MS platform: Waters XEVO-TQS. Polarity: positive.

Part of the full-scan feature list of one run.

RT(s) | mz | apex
476 | 831.237 | 1.3e8
476 | 831.365 | 1.3e8
476 | 831.429 | 1.3e8
476 | 831.493 | 1.3e8
476 | 806.142 | 1.3e8
476 | 806.270 | 1.3e8
478 | 830.981 | 1.3e8
480 | 761.457 | 1.3e8
480 | 782.520 | 1.3e8
480 | 359.654 | 1.3e8
480 | 359.718 | 1.3e8
480 | 358.438 | 1.3e8
480 | 361.511 | 1.3e8
482 | 783.928 | 1.3e8
482 | 782.712 | 1.3e8
484 | 785.592 | 1.3e8
484 | 785.656 | 1.3e8
484 | 785.784 | 1.3e8
484 | 786.169 | 1.3e8
484 | 780.023 | 1.3e8
484 | 780.855 | 1.3e8
484 | 781.239 | 1.3e8
486 | 785.720 | 1.3e8
486 | 761.522 | 1.3e8
486 | 780.919 | 1.3e8
486 | 781.303 | 1.3e8
486 | 781.367 | 1.3e8
486 | 782.776 | 1.3e8
486 | 360.422 | 1.3e8
488 | 786.040 | 1.3e8
488 | 785.848 | 1.3e8
488 | 785.912 | 1.3e8
488 | 785.977 | 1.3e8
488 | 786.297 | 1.3e8
488 | 786.233 | 1.3e8
488 | 786.104 | 1.3e8
488 | 779.895 | 1.3e8
488 | 779.959 | 1.3e8
488 | 761.649 | 1.3e8
488 | 761.585 | 1.3e8
488 | 781.879 | 1.3e8
488 | 781.943 | 1.3e8
488 | 781.815 | 1.3e8
488 | 781.431 | 1.3e8
488 | 781.495 | 1.3e8
488 | 781.559 | 1.3e8
488 | 781.623 | 1.3e8
488 | 781.687 | 1.3e8
488 | 781.751 | 1.3e8
488 | 806.718 | 1.3e8
488 | 806.782 | 1.3e8
488 | 806.398 | 1.3e8
488 | 806.462 | 1.3e8
488 | 806.526 | 1.3e8
488 | 806.590 | 1.3e8
488 | 806.654 | 1.3e8
488 | 807.103 | 1.3e8
488 | 806.334 | 1.3e8
488 | 806.014 | 1.3e8
488 | 806.078 | 1.3e8
488 | 806.142 | 1.3e8
488 | 806.206 | 1.3e8
488 | 806.270 | 1.3e8
488 | 808.319 | 1.3e8
488 | 808.255 | 1.3e8
488 | 808.191 | 1.3e8
488 | 808.511 | 1.3e8
488 | 808.447 | 1.3e8
488 | 808.383 | 1.3e8
488 | 808.575 | 1.3e8
488 | 807.295 | 1.3e8
490 | 359.590 | 1.3e8
490 | 807.038 | 1.3e8
490 | 807.166 | 1.3e8
492 | 792.378 | 1.3e8
492 | 738.283 | 1.3e8
492 | 738.475 | 1.3e8
492 | 738.411 | 1.3e8
492 | 738.347 | 1.3e8
492 | 806.846 | 1.3e8
492 | 806.910 | 1.3e8
492 | 806.974 | 1.3e8
492 | 805.950 | 1.3e8
492 | 808.127 | 1.3e8
492 | 807.230 | 1.3e8
492 | 808.063 | 1.3e8
492 | 807.999 | 1.3e8
492 | 807.551 | 1.3e8
492 | 807.487 | 1.3e8
492 | 807.359 | 1.3e8
492 | 807.423 | 1.3e8
495 | 792.955 | 1.3e8
495 | 792.058 | 1.3e8
495 | 792.122 | 1.3e8
495 | 792.186 | 1.3e8
495 | 792.250 | 1.3e8
495 | 792.442 | 1.3e8
495 | 792.506 | 1.3e8
495 | 792.570 | 1.3e8
495 | 792.634 | 1.3e8
